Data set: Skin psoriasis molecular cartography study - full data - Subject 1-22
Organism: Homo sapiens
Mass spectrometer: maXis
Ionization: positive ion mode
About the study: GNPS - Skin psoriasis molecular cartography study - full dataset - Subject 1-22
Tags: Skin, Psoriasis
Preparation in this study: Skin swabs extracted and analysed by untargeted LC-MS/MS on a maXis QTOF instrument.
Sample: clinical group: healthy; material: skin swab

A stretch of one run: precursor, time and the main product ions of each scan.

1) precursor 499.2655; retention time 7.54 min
Product m/z,Abundance
97.061,5
111.120,9
155.178,8
168.035,18
169.086,8
177.113,5
193.081,10
195.109,4
234.154,6
245.158,6
249.149,4
257.961,5
309.139,6
325.280,6
350.114,5
385.238,4
393.284,5
406.326,6
431.353,5
443.225,5
459.335,5
465.364,5
467.299,6
482.402,5
483.362,5
497.318,6
497.362,47
499.270,100

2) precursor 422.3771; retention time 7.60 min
Product m/z,Abundance
133.086,10
151.098,7
152.089,10
177.109,19
178.114,6
191.116,9
195.121,32
201.159,3
241.162,6
293.146,7
293.198,9
361.326,7
405.358,100
406.358,17
407.364,3

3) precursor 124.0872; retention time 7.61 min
Product m/z,Abundance
123.090,1
123.121,6
124.042,21
124.086,100

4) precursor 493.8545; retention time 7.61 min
Product m/z,Abundance
131.070,35
132.104,31
133.087,100
137.092,28
155.096,28
167.108,58
175.095,53
176.033,30
177.112,51
181.082,30
185.130,40
195.128,31
265.164,41
283.094,40
283.149,35
283.194,70
313.305,44
333.184,54
343.324,38
362.228,36
373.202,39
377.217,62
419.231,32
421.243,51
474.335,33
486.343,28
491.334,34
492.328,35

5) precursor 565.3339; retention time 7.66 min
Product m/z,Abundance
95.085,4
101.059,7
121.096,4
126.031,7
147.105,4
153.123,5
186.158,7
199.164,4
210.192,4
246.141,4
247.243,4
248.251,9
265.250,24
266.256,15
283.260,17
284.265,7
285.260,5
288.051,4
291.195,4
306.255,4
327.341,7
421.292,4
485.382,100
486.391,22
487.390,5
547.503,9
562.424,6
563.390,5

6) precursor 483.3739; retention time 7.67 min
Product m/z,Abundance
139.112,10
167.039,7
171.093,6
177.114,3
187.093,1
189.116,5
201.160,8
207.100,4
252.141,5
269.307,3
282.166,6
338.128,7
467.163,2
467.342,5
467.381,5
469.344,3
481.365,31
483.376,100

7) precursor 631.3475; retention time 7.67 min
Product m/z,Abundance
127.106,2
130.063,3
132.099,4
158.108,3
183.081,3
207.106,2
217.158,3
296.217,2
300.250,4
343.228,3
383.295,4
394.352,3
401.368,3
427.361,2
443.355,5
448.306,4
455.233,3
455.336,3
469.384,2
470.352,3
507.352,4
511.396,8
512.401,6
550.383,3
551.383,2
573.413,2
585.222,3
631.346,100

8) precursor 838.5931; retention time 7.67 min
Product m/z,Abundance
114.845,3
117.089,9
125.100,4
151.012,4
163.110,5
219.213,3
221.140,3
232.973,3
287.141,5
292.240,3
299.934,4
307.189,4
309.217,4
365.264,3
383.200,3
473.356,3
491.336,4
495.291,3
521.349,4
533.356,3
693.560,4
749.447,4
834.683,4
835.012,4
835.513,4
835.636,3
836.533,5
838.591,100

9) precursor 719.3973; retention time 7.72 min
Product m/z,Abundance
115.077,2
133.084,2
168.039,1
169.035,2
176.116,2
184.073,2
211.092,2
215.128,2
271.151,2
275.188,2
311.288,2
328.199,2
365.148,2
365.251,1
381.294,2
415.252,2
419.919,2
491.365,2
557.334,2
599.447,9
600.272,2
600.454,3
601.463,3
613.335,2
621.427,2
663.046,2
717.480,2
719.396,100

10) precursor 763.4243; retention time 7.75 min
Product m/z,Abundance
93.073,1
155.105,1
161.132,1
175.071,1
177.114,2
184.070,5
221.136,3
239.086,2
257.159,2
283.112,1
287.154,2
309.141,2
310.305,2
416.362,1
423.362,1
467.241,1
597.353,2
599.439,1
643.471,13
644.471,1
659.509,1
661.478,2
662.494,4
663.512,3
683.563,1
729.570,1
761.601,2
763.426,100

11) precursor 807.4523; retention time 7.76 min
Product m/z,Abundance
177.110,3
184.085,3
197.110,2
219.185,2
223.090,3
228.080,3
283.010,2
288.147,2
293.058,3
309.286,3
325.274,2
382.308,2
411.045,3
417.232,2
439.251,2
459.745,3
485.312,3
487.285,2
513.285,2
687.495,17
688.494,2
689.514,2
705.516,2
706.520,7
707.522,3
805.450,3
805.502,3
807.454,100

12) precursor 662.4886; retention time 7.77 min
Product m/z,Abundance
117.087,9
130.025,5
133.090,6
161.119,5
168.033,7
175.100,6
243.168,6
249.231,7
297.244,7
301.911,5
309.125,6
311.238,7
318.259,6
319.257,6
347.227,4
399.295,7
408.190,4
409.357,5
474.274,6
505.354,5
525.263,6
529.340,5
547.307,8
558.378,5
605.379,4
609.465,4
621.410,8
662.487,100

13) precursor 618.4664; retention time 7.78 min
Product m/z,Abundance
89.056,6
106.077,6
164.037,7
183.093,5
203.185,6
219.942,7
224.975,6
238.112,6
245.938,22
248.907,7
257.193,6
269.932,11
272.932,5
292.001,8
295.192,6
310.929,8
339.300,5
349.958,6
351.946,6
353.954,5
369.229,6
413.984,6
427.361,10
477.978,6
540.015,30
558.005,14
602.011,6
618.462,100

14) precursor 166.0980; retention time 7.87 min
Product m/z,Abundance
124.084,26
151.005,4
166.100,100

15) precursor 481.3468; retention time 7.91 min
Product m/z,Abundance
99.042,5
138.067,7
163.108,5
176.067,5
201.138,5
209.118,11
279.233,2
310.272,3
367.208,4
462.375,2
465.328,4
465.414,4
476.483,3
481.352,100

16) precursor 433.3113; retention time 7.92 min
Product m/z,Abundance
103.049,33
110.061,14
155.182,9
166.082,10
194.998,16
215.138,58
215.185,6
255.122,12
376.356,9
409.278,12
419.367,5
431.326,13
431.435,9
433.315,100

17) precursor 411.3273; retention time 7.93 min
Product m/z,Abundance
99.041,3
111.078,5
112.078,3
121.098,2
123.113,2
135.112,3
161.096,2
165.167,2
175.148,5
191.135,2
193.159,100
194.084,2
194.161,11
195.168,2
230.159,2
297.156,2
309.184,2
329.159,2
351.291,1
354.297,1
367.118,2
368.146,2
377.200,2
395.264,2
411.328,14

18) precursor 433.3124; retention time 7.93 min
Product m/z,Abundance
191.108,13
212.248,8
215.141,71
216.201,3
217.825,6
241.150,13
409.274,10
415.320,7
431.268,6
431.316,16
433.315,100

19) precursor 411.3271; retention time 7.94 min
Product m/z,Abundance
109.063,4
111.082,14
123.118,3
125.048,7
125.091,5
127.073,7
155.114,5
162.912,5
189.016,6
193.158,100
194.159,14
269.136,3
307.274,3
353.280,3
378.078,1
381.759,3
394.353,2
409.364,6
411.327,14

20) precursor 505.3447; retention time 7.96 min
Product m/z,Abundance
117.091,22
124.082,11
131.084,7
159.140,5
173.112,9
175.135,16
177.104,10
220.148,10
225.145,7
229.123,8
233.165,6
243.143,5
272.076,8
283.272,7
287.235,7
291.213,6
349.275,7
360.747,5
367.265,5
375.200,7
376.352,7
383.329,6
389.265,6
398.242,5
466.280,8
502.382,6
503.358,15
505.350,100

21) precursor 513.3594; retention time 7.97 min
Product m/z,Abundance
81.033,51
82.032,15
97.099,17
99.079,26
101.095,20
115.111,65
123.042,21
173.155,100
174.151,15
175.131,16
175.156,16
185.133,25
211.091,15
215.177,15
217.122,15
231.199,29
233.174,16
249.214,17
297.217,33
298.219,15
326.915,16
385.255,15
397.269,18
427.313,17
447.288,16
463.361,25
510.386,15
511.380,27

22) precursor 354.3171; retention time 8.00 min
Product m/z,Abundance
77.006,4
78.008,4
89.039,3
93.040,4
94.028,5
97.102,5
99.061,4
107.051,7
113.079,5
121.070,4
125.097,3
131.088,4
147.079,3
175.107,3
191.066,3
251.269,4
252.257,4
253.288,3
268.253,3
309.154,4
313.292,8
314.291,3
322.996,4
331.302,66
332.298,24
349.317,5
350.320,5
354.318,100

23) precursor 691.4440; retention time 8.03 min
Product m/z,Abundance
105.070,57
111.120,51
164.920,38
165.064,49
189.110,40
193.116,39
203.137,82
205.089,58
209.076,94
249.114,47
250.117,50
261.145,42
283.183,55
299.106,87
313.274,37
370.265,66
380.151,51
397.212,37
435.198,96
441.367,49
503.330,87
511.153,71
601.453,48
619.395,40
677.463,50
679.419,49
689.437,100
689.517,49

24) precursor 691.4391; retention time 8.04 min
Product m/z,Abundance
85.027,2
130.064,3
168.031,3
171.105,2
179.094,2
183.095,2
209.075,6
215.144,2
221.115,2
227.127,6
231.151,2
249.111,2
265.111,2
307.211,3
309.276,5
363.246,2
397.222,3
415.247,3
416.223,2
435.196,4
483.365,3
503.363,3
505.347,8
507.360,2
653.439,3
672.462,3
689.462,7
691.438,100

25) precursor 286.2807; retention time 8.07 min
Product m/z,Abundance
89.057,86
95.090,59
109.099,56
123.118,100
131.105,79
241.084,37
286.279,98

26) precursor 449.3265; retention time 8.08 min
Product m/z,Abundance
221.115,9
247.175,14
250.067,9
406.991,5
413.349,17
433.396,12
447.022,7
447.315,11
447.360,11
449.324,100

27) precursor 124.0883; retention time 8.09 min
Product m/z,Abundance
123.091,5
124.035,10
124.086,100
124.197,1

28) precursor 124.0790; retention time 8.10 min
Product m/z,Abundance
123.093,6
124.036,11
124.086,100

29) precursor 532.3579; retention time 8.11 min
Product m/z,Abundance
115.075,8
115.112,40
117.091,79
133.085,19
173.154,27
175.133,40
177.113,25
210.118,10
221.143,8
233.173,18
276.151,6
291.209,6
333.184,7
337.262,6
341.337,8
349.253,10
386.363,6
427.304,5
482.268,5
483.359,5
511.397,6
521.366,10
521.865,12
525.290,17
526.293,10
529.879,9
530.385,6
532.356,100

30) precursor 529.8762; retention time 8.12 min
Product m/z,Abundance
85.106,10
89.060,15
115.115,30
117.090,100
118.094,11
133.083,21
173.149,14
175.133,41
176.133,16
177.113,49
188.109,12
204.169,10
233.173,21
243.120,8
254.138,9
283.179,12
291.216,12
333.185,21
341.353,10
377.218,10
378.217,14
385.366,9
404.236,10
421.237,13
425.317,8
492.992,8
503.307,11
525.303,10

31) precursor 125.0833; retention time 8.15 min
Product m/z,Abundance
124.036,5
124.085,100
124.694,2
125.082,20

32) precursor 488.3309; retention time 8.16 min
Product m/z,Abundance
133.089,100
159.124,66
177.115,27
195.135,51
212.096,41
249.135,34
253.284,23
283.171,40
321.238,46
339.134,31
350.927,34
351.205,63
386.378,54
421.155,36
421.243,24
437.238,46
453.364,34
455.342,19
468.383,26
477.357,42
483.321,35
485.847,31

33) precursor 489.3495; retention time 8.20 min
Product m/z,Abundance
101.070,26
113.060,16
169.060,21
189.085,14
193.125,15
197.153,21
215.128,20
233.110,55
233.142,14
235.146,25
274.137,14
391.923,11
451.332,16
468.838,6
487.367,8
489.345,100

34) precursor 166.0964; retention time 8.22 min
Product m/z,Abundance
124.087,54
125.069,8
166.096,100

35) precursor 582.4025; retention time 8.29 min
Product m/z,Abundance
81.032,6
115.112,21
117.091,12
159.136,3
173.154,24
175.127,3
214.158,2
231.196,5
233.174,5
243.175,7
272.201,5
272.710,3
273.167,3
289.240,3
301.220,5
330.238,2
347.289,3
388.282,3
427.299,3
429.276,3
447.296,4
485.359,4
571.414,3
579.929,4
580.437,4
582.404,100

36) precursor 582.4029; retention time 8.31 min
Product m/z,Abundance
115.111,27
116.116,11
117.054,4
117.090,10
173.103,4
173.153,35
175.133,7
193.144,5
214.157,11
231.201,6
233.177,5
244.175,9
301.217,5
301.723,6
311.220,6
313.197,6
371.242,6
430.287,4
445.306,5
448.291,4
487.327,6
543.390,6
564.541,5
565.418,4
572.420,4
579.904,5
580.432,8
582.402,100

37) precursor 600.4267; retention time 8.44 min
Product m/z,Abundance
81.030,17
115.112,84
116.113,7
117.090,34
159.139,8
173.153,100
174.157,14
175.133,16
185.134,9
191.165,15
214.157,19
231.194,40
233.174,24
249.199,9
289.240,8
309.224,7
311.217,7
347.280,9
348.280,6
365.291,7
369.259,8
371.242,10
387.269,7
429.281,13
443.300,6
487.318,6
545.371,6
559.374,6

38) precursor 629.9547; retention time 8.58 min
Product m/z,Abundance
81.031,10
115.112,63
116.116,5
117.091,21
173.153,100
174.160,9
175.134,10
185.137,7
214.155,6
231.195,30
232.200,5
233.175,21
243.177,7
249.205,5
272.198,8
272.697,5
289.238,13
291.217,7
311.220,7
347.279,9
369.257,8
371.234,5
427.301,6
429.287,10
445.308,4
485.344,7
487.321,5
545.363,7

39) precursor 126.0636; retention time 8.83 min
Product m/z,Abundance
125.035,5
125.086,74
126.019,9
126.037,7
126.065,100
126.087,22

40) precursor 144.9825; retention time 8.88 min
Product m/z,Abundance
103.050,13
103.956,11
104.045,49
121.966,67
122.964,9
144.981,100

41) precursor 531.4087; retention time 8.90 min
Product m/z,Abundance
97.101,9
104.999,72
113.130,7
123.011,22
125.141,8
161.004,5
177.033,9
189.092,8
190.908,9
195.094,9
196.869,13
206.074,6
217.135,9
265.189,6
273.187,27
280.967,9
291.199,15
292.210,5
309.279,5
344.247,6
345.212,24
345.812,5
367.118,7
403.194,8
466.935,5
513.402,4
529.465,7
531.413,100

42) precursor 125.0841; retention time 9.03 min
Product m/z,Abundance
124.037,2
124.087,100
125.029,1
125.086,17

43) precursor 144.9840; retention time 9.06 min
Product m/z,Abundance
102.072,8
103.051,12
103.954,9
104.044,36
121.965,100
122.973,6
124.057,4
131.966,7

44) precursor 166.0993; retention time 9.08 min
Product m/z,Abundance
83.060,3
124.086,20
125.077,4
149.100,2
166.097,100

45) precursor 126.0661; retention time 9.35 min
Product m/z,Abundance
85.041,9
126.065,100

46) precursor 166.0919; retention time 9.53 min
Product m/z,Abundance
80.950,17
124.086,100
125.087,20
150.054,8

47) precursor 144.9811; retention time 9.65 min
Product m/z,Abundance
103.049,33
121.966,100
131.962,18
132.872,4
144.980,73

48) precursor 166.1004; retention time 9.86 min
Product m/z,Abundance
120.082,10
124.087,37
125.078,11
148.084,12
166.102,100

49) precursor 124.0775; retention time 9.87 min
Product m/z,Abundance
123.050,1
123.091,10
123.959,1
124.036,2
124.087,100
124.130,1
